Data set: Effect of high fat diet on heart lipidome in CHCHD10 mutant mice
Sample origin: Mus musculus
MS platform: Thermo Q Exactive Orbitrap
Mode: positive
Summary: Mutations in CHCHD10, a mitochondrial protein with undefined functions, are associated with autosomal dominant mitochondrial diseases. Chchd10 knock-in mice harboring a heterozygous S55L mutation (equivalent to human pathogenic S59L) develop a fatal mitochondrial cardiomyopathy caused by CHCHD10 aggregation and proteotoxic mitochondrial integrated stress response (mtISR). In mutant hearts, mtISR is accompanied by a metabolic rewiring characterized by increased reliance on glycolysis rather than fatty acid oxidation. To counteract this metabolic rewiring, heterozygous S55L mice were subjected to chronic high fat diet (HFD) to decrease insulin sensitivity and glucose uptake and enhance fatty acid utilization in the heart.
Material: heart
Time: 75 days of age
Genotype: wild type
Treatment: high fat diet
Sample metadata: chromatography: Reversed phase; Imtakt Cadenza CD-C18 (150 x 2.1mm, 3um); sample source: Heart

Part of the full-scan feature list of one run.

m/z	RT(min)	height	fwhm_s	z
692.5214	18.78	4.9e6	9	1
780.5508	18.78	3.9e6	9	1
793.5865	18.78	1.7e6	8	-
531.5480	18.78	1.6e6	9	-
702.5438	18.78	1.6e6	9	-
742.5736	18.78	1.4e6	9	-
772.5241	18.80	4.4e6	6	1
856.5800	18.80	1.5e6	8	-
742.5361	18.80	8.3e5	8	-
782.5685	18.82	5.2e6	11	-
803.5794	18.82	9.2e5	6	-
817.5750	18.82	7.9e5	8	-
809.6492	18.84	5.6e6	9	-
807.5733	18.84	3.5e6	14	-
577.5195	18.84	1.7e6	7	1
631.5659	18.85	1.9e6	8	1
550.6283	18.85	1.0e6	5	-
846.6347	18.87	2.3e6	8	1
388.3417	18.87	1.1e6	5	-
806.5108	18.89	3.7e6	17	1
806.6044	18.91	1.9e6	9	-
855.6576	18.93	3.5e6	10	1
841.6371	18.93	1.5e6	10	-
797.6616	18.93	8.5e5	7	-
1048.8228	18.95	3.5e6	9	1
341.3049	18.95	1.4e6	8	-
764.5603	18.99	4.2e6	10	1
653.5501	18.99	2.9e6	7	1
725.5297	19.01	1.2e6	11	-
778.6496	19.03	1.8e6	9	-
762.5433	19.03	8.6e5	7	-
851.5727	19.05	1.4e6	5	-
627.5082	19.05	1.4e6	8	-
874.5729	19.05	1.2e6	15	-
858.5961	19.06	5.0e6	17	1
850.5706	19.06	1.3e6	8	-
669.3327	19.06	9.6e5	8	-
814.5413	19.08	1.9e6	8	-
816.5494	19.08	1.3e6	9	-
632.5241	19.08	7.3e5	9	-
772.5748	19.10	3.3e6	7	-
832.5845	19.10	2.3e6	7	-
772.6121	19.10	1.6e6	6	-
767.5745	19.10	1.4e6	6	-
816.5852	19.10	1.3e6	5	-
773.5879	19.10	1.3e6	10	-
786.5238	19.10	1.3e6	8	-
767.6041	19.10	1.0e6	5	-
764.6162	19.12	1.7e6	11	1
785.5842	19.12	1.4e6	14	-
860.6089	19.12	1.1e6	6	-
786.6747	19.12	1.1e6	9	-
782.5077	19.14	1.5e6	8	1
808.6213	19.14	1.4e6	8	-
532.4110	19.14	1.1e6	8	-
829.6786	19.16	4.9e6	10	1
797.6547	19.16	3.9e6	8	1
708.5567	19.16	2.0e6	8	1
391.2835	19.16	1.1e6	6	-
560.5011	19.16	6.4e5	6	-
723.6002	19.18	1.8e6	9	-
845.6745	19.18	1.4e6	13	-
742.5746	19.18	1.0e6	8	-
392.2916	19.20	1.7e6	10	-
385.2734	19.22	2.8e6	9	-
714.5414	19.22	1.8e6	10	1
877.6773	19.24	5.5e6	10	1
582.5083	19.24	5.4e6	9	1
814.5105	19.24	3.9e6	13	-
508.2817	19.24	3.0e6	9	1
863.6645	19.24	1.3e6	6	-
1004.7952	19.26	4.7e6	9	1
526.2930	19.26	2.9e6	9	1
755.5669	19.26	2.5e6	13	-
641.5145	19.26	1.0e6	13	-
774.5436	19.28	2.4e6	21	1
769.5865	19.28	9.8e5	9	-
547.4716	19.28	8.5e5	8	-
667.5284	19.28	6.4e5	6	-
815.5162	19.29	2.2e6	11	1
793.5897	19.29	7.1e5	22	-
888.6472	19.31	4.6e6	11	1
372.3184	19.31	1.0e6	21	-
1006.8049	19.31	9.8e5	9	-
668.5337	19.31	6.9e5	8	-
719.5422	19.31	6.3e5	13	-
791.5391	19.33	1.5e6	10	-
546.5241	19.35	5.7e6	10	1
564.5344	19.35	5.0e6	12	1
876.5872	19.35	2.8e6	9	1
833.5872	19.35	7.8e5	16	-
884.6145	19.35	6.4e5	7	-
586.5194	19.37	3.8e5	12	-
820.5836	19.39	4.5e6	10	1
848.6511	19.39	1.4e6	17	1
833.5254	19.41	2.3e6	12	-
804.6256	19.43	4.3e6	10	1
690.5771	19.43	1.6e6	10	1
573.4880	19.43	1.4e6	9	1
846.6354	19.43	1.2e6	9	-
613.4803	19.43	8.6e5	10	-
662.9478	19.43	3.6e5	10	-
531.4073	19.45	2.7e6	39	-
764.5604	19.45	2.5e6	6	-
896.6897	19.45	2.5e6	10	-
756.5814	19.45	2.0e6	9	-
895.6909	19.45	1.7e6	12	-
881.6754	19.45	1.4e6	12	1
867.6534	19.45	1.2e6	10	-
591.4980	19.45	9.8e5	10	-
708.5559	19.45	7.1e5	10	-
632.5251	19.45	6.1e5	12	-
311.2578	19.45	3.2e5	16	-
694.5356	19.45	2.6e5	6	-
579.5347	19.45	2.4e5	8	-
832.5228	19.47	3.9e6	10	-
834.5294	19.47	8.8e5	8	-
782.5981	19.47	7.4e5	10	-
790.5704	19.47	7.2e5	16	-
793.6303	19.49	2.7e6	10	-
736.5755	19.49	1.2e6	9	-
768.6126	19.49	9.4e5	9	-
847.6396	19.49	7.8e5	6	-
876.6430	19.49	7.3e5	5	-
630.5516	19.49	5.0e5	7	-
605.5499	19.49	4.6e5	9	-
339.2893	19.49	2.6e5	6	-
550.6278	19.51	9.2e5	22	-
524.5767	19.51	9.0e5	8	1
814.5394	19.51	7.3e5	6	-
388.3416	19.51	6.9e5	7	-
732.5523	19.52	1.5e6	14	1
639.4956	19.54	4.2e6	7	1
655.4694	19.54	2.7e6	8	1
685.4362	19.54	1.9e6	10	1
848.2716	19.54	1.4e6	7	1
701.4066	19.54	9.6e5	7	-
720.5529	19.54	5.5e5	6	-
708.5122	19.56	3.5e6	7	1
676.5262	19.56	3.5e6	9	1
337.2731	19.56	3.3e6	12	1
716.5947	19.56	2.6e6	10	1
801.5608	19.56	2.3e6	18	-
738.5837	19.56	1.6e6	8	-
502.2918	19.56	1.1e6	9	-
706.4932	19.56	1.1e6	6	-
721.5058	19.56	1.1e6	7	-
723.5095	19.58	4.8e6	9	1
1169.7360	19.58	3.7e6	12	1
748.5623	19.58	1.8e6	8	-
722.5284	19.58	1.5e6	8	-
790.5142	19.58	1.4e6	5	-
361.2733	19.58	1.3e6	5	-
805.5927	19.58	8.8e5	18	-
392.2913	19.58	8.5e5	10	-
484.2817	19.60	1.9e6	6	-
607.3903	19.60	1.9e6	9	1
853.6791	19.60	1.5e6	9	-
800.5545	19.62	5.1e6	16	-
826.6283	19.62	4.7e6	13	1
611.5405	19.62	3.4e6	12	1
749.5677	19.62	1.6e6	9	-
490.4254	19.64	2.8e6	10	1
889.7332	19.68	1.5e6	8	-
848.6493	19.68	9.7e5	7	-
473.3981	19.70	4.0e6	10	-
742.6116	19.70	3.8e6	12	-
799.6049	19.70	1.8e6	7	2
860.6134	19.70	1.1e6	34	-
828.5714	19.70	9.6e5	15	-
844.6060	19.74	2.2e6	12	1
743.6131	19.75	1.9e6	13	-
540.5338	19.75	8.1e5	8	-
826.5718	19.77	4.9e6	16	1
846.6628	19.77	7.5e5	6	-
768.5856	19.77	5.7e5	21	-
759.6930	19.79	2.8e6	9	-
704.5526	19.79	2.7e6	20	1
890.6608	19.79	1.3e6	12	-
655.5655	19.81	1.8e6	8	1
770.6043	19.81	5.9e5	13	-
815.7136	19.83	1.8e6	9	-
734.6043	19.83	1.3e6	10	-
748.5252	19.83	3.4e5	23	-
790.5761	19.85	4.7e6	9	1
818.5640	19.85	4.2e6	13	1
815.5716	19.85	1.4e6	9	-
670.1875	19.85	8.0e5	6	-
643.5270	19.85	7.4e5	8	-
834.5393	19.85	6.2e5	10	-
798.6353	19.87	4.3e6	10	1
641.5139	19.87	2.2e6	10	1
872.6495	19.87	2.0e6	9	1
587.5393	19.87	1.2e6	7	-
806.6416	19.87	1.2e6	8	-
843.6567	19.87	7.5e5	30	-
385.2732	19.87	5.4e5	9	-
613.5555	19.87	5.2e5	8	-
902.6623	19.87	4.8e5	8	-
750.5372	19.89	5.9e6	12	1
